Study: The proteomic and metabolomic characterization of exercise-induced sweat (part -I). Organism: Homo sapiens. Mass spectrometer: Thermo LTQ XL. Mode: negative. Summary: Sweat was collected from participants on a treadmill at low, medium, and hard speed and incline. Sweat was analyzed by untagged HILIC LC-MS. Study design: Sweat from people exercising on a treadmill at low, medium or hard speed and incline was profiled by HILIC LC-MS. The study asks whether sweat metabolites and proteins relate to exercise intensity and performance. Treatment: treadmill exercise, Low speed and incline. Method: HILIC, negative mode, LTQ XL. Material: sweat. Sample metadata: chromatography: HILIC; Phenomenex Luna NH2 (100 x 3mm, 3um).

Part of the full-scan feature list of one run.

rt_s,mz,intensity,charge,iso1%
629,120.057,2.2e4,-,-
630,108.020,2.4e4,-,-
630,104.036,3.1e4,-,-
630,125.036,2.0e4,-,-
632,135.031,2.8e4,-,-
634,104.036,2.5e4,-,-
636,114.020,2.9e4,-,-
637,120.057,2.4e4,-,-
638,122.037,3.3e4,-,-
639,135.030,2.3e4,-,-
640,125.036,2.0e4,-,-
640,166.015,2.1e4,-,-
641,145.053,2.6e4,-,-
644,178.950,4.1e4,-,-
644,135.031,2.1e4,-,-
644,122.037,2.2e4,-,-
645,304.915,9.0e4,-,-
645,107.045,3.8e4,-,-
646,146.962,7.2e4,-,-
646,130.967,4.2e4,-,-
646,174.957,1.9e6,1,3
646,114.020,3.0e4,-,-
647,120.057,2.1e4,-,-
650,242.945,2.2e4,-,-
650,135.031,2.0e4,-,-
651,104.036,2.0e4,-,-
651,145.052,2.6e4,-,-
652,122.037,2.0e4,-,-
652,170.834,2.6e4,-,-
653,111.020,2.0e4,-,-
655,172.831,2.4e4,-,-
655,135.031,3.1e4,-,-
655,130.967,2.4e4,-,-
655,145.053,2.3e4,-,-
655,120.057,2.0e4,-,-
655,129.056,2.4e4,-,-
656,136.052,4.9e4,-,-
657,134.037,3.8e4,-,-
658,145.053,2.7e4,-,-
658,104.036,2.0e4,-,-
658,111.020,2.5e4,-,-
659,186.806,2.4e4,-,-
659,140.987,1.9e4,-,-
659,135.030,2.7e4,-,-
661,123.021,3.1e4,-,-
661,122.037,2.6e4,-,-
662,175.960,3.2e4,-,-
662,104.036,2.1e4,-,-
663,120.057,2.2e4,-,-
665,111.021,2.5e4,-,-
666,146.961,2.5e4,-,-
666,129.056,2.9e4,-,-
666,125.036,2.2e4,-,-
666,109.041,5.5e4,-,-
666,122.037,2.5e4,-,-
666,110.037,1.8e4,-,-
671,148.052,1.9e4,-,-
672,123.021,2.2e4,-,-
673,111.021,3.1e4,-,-
673,104.036,1.9e4,-,-
673,106.042,7.7e5,-,-
673,146.962,1.8e4,-,-
673,120.057,2.3e4,-,-
674,129.056,2.6e4,-,-
674,135.031,2.0e4,-,-
677,145.053,2.5e4,-,-
677,114.020,3.2e4,-,-
677,122.037,2.9e4,-,-
679,186.810,2.0e4,-,-
679,110.037,1.9e4,-,-
679,123.021,1.8e4,-,-
681,145.052,2.4e4,-,-
681,107.025,5.1e4,-,-
684,135.031,2.0e4,-,-
684,108.021,2.2e4,-,-
686,125.036,2.7e4,-,-
686,111.020,2.4e4,-,-
688,140.986,2.4e4,-,-
688,123.021,2.9e4,-,-
689,145.052,2.7e4,-,-
689,111.021,2.2e4,-,-
690,120.057,3.2e4,-,-
690,122.037,3.0e4,-,-
691,135.030,2.4e4,-,-
693,134.037,3.7e4,-,-
694,108.021,1.9e4,-,-
695,148.051,2.3e4,-,-
699,129.056,2.9e4,-,-
699,114.020,3.0e4,-,-
699,135.031,2.1e4,-,-
699,145.053,1.9e4,-,-
699,120.057,2.7e4,-,-
700,186.813,2.4e4,-,-
701,125.036,2.0e4,-,-
703,111.021,2.3e4,-,-
703,145.052,2.3e4,-,-
705,186.825,2.4e4,-,-
706,186.804,2.4e4,-,-
707,134.037,2.5e4,-,-
710,128.960,3.7e4,-,-
